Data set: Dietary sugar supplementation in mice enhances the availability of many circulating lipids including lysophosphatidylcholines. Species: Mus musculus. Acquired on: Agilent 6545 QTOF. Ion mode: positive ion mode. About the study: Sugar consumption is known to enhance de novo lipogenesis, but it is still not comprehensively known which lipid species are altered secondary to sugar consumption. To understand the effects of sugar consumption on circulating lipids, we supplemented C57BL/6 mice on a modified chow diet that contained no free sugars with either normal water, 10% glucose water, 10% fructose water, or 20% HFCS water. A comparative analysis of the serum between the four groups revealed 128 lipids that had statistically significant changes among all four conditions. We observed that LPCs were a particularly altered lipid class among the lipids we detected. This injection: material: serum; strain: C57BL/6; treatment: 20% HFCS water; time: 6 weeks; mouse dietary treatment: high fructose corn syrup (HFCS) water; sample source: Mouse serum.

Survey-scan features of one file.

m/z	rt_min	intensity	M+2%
544.8	3.14	1.2e3	-
225.1	3.14	8.5e2	-
371.3	3.14	8.1e2	-
245.2	3.14	6.4e2	-
241.2	3.14	4.3e2	-
500.8	3.15	9.7e2	-
1100.8	3.15	9.6e2	-
559.9	3.16	2.1e3	-
920.6	3.16	9.3e2	-
513.3	3.16	7.4e2	-
535.3	3.16	6.2e2	-
965.6	3.16	4.3e2	-
373.2	3.17	3.8e2	-
512.8	3.17	1.0e3	-
1056.7	3.17	6.8e2	-
492.3	3.17	4.7e2	-
528.9	3.18	6.4e2	-
372.3	3.18	4.3e2	-
491.8	3.18	3.5e2	-
251.2	3.18	3.4e2	-
537.9	3.20	2.0e3	-
640.9	3.20	7.9e2	-
491.3	3.21	9.0e2	-
640.4	3.21	7.1e2	-
268.3	3.21	5.9e2	-
877.5	3.21	5.8e2	-
506.9	3.21	4.1e2	-
968.7	3.22	1.4e3	-
490.8	3.22	1.3e3	-
538.4	3.22	1.0e3	-
371.3	3.22	9.8e2	-
1474.7	3.22	3.9e2	-
1012.7	3.23	1.0e3	-
876.5	3.23	9.5e2	-
462.8	3.23	4.4e2	-
941.5	3.23	4.2e2	-
570.3	3.23	3.7e2	-
515.9	3.24	2.6e3	-
832.5	3.24	1.1e3	-
331.2	3.25	3.7e2	-
